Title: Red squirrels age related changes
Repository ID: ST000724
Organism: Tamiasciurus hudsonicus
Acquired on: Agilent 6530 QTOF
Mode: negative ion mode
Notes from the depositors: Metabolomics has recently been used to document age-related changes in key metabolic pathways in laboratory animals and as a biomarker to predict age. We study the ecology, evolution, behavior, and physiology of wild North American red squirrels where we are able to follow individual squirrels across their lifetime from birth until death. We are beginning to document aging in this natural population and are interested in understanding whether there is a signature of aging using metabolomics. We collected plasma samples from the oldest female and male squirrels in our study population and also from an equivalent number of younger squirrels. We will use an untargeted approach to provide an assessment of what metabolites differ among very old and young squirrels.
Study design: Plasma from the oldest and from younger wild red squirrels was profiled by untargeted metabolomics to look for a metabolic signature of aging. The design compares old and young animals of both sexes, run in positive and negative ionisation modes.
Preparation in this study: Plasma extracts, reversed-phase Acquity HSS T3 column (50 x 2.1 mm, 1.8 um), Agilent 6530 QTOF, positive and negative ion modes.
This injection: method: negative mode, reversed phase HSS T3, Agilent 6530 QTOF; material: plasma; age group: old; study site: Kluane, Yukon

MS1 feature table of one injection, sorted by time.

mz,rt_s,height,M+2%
650.259,1111,5.0e3,-
640.229,1111,2.4e3,46
187.874,1111,1.4e3,-
627.373,1111,1.3e3,-
170.870,1111,1.3e3,-
644.242,1111,3.5e3,25
213.148,1111,1.7e3,-
491.196,1112,1.7e3,-
213.150,1112,1.5e3,-
614.210,1112,1.8e3,-
651.264,1112,1.7e3,-
317.963,1112,1.4e3,-
333.207,1113,6.3e3,-
561.233,1113,3.2e3,-
373.201,1113,2.0e3,-
255.822,1113,5.1e3,-
164.836,1113,2.3e3,-
162.839,1114,6.5e3,-
225.149,1114,2.0e3,-
259.816,1114,1.9e3,-
197.808,1114,6.4e3,-
195.811,1114,5.7e3,-
257.819,1114,4.9e3,-
334.211,1114,1.7e3,-
160.842,1115,7.6e3,-
199.805,1115,2.8e3,-
600.039,1115,1.9e3,-
155.866,1115,1.6e3,-
554.099,1115,1.5e3,-
560.067,1115,5.6e3,68
596.045,1115,4.9e3,105
565.159,1115,2.8e3,-
459.202,1115,2.5e3,-
153.868,1115,2.1e3,-
300.201,1115,2.0e3,-
561.140,1115,1.7e3,-
564.067,1115,1.3e3,-
571.178,1116,3.5e3,-
134.893,1116,2.9e3,-
259.169,1116,1.8e3,-
566.155,1116,1.6e3,-
493.162,1116,6.5e3,35
457.187,1116,1.7e3,-
961.380,1116,1.6e3,-
580.123,1116,1.5e3,-
525.170,1116,1.3e3,-
594.305,1117,4.0e3,-
379.218,1117,1.4e3,-
134.864,1117,1.6e3,-
335.223,1118,3.7e3,-
349.203,1118,2.8e3,25
219.847,1119,2.0e3,-
217.866,1119,1.8e3,-
640.231,1119,1.4e3,-
651.330,1120,2.3e3,-
233.862,1120,1.9e3,-
203.885,1120,1.4e3,-
279.867,1120,1.7e3,-
317.211,1120,1.7e3,-
215.165,1121,6.3e3,-
215.869,1121,2.5e3,-
429.248,1121,1.9e3,-
267.848,1121,1.3e3,-
313.238,1121,1.2e3,-
221.843,1122,1.4e3,-
187.874,1122,1.3e3,-
235.858,1122,1.3e3,-
281.864,1122,1.2e3,-
132.870,1124,1.5e3,-
333.200,1124,1.2e3,-
541.339,1126,5.3e3,9
475.285,1126,2.7e3,17
531.309,1126,1.8e3,59
468.276,1126,3.3e3,-
504.251,1126,2.2e3,34
433.192,1126,1.9e3,-
341.233,1127,2.0e3,-
389.253,1127,1.8e3,-
265.852,1127,1.4e3,-
289.122,1127,1.3e3,-
345.192,1127,2.3e3,-
134.888,1128,2.2e3,-
373.201,1129,3.0e3,-
327.217,1130,4.9e3,-
233.861,1131,1.7e3,-
351.216,1131,2.2e3,-
271.835,1131,1.9e3,-
411.232,1132,4.6e3,-
401.206,1132,2.3e3,-
620.321,1132,1.5e3,-
333.207,1132,5.1e3,-
349.206,1133,1.8e3,-
389.167,1133,1.7e3,-
217.866,1133,1.6e3,-
377.203,1133,1.3e3,-
503.250,1134,2.1e3,-
242.946,1135,1.8e3,-
246.074,1135,1.4e3,-
627.376,1135,1.8e3,-
134.864,1136,1.5e3,-
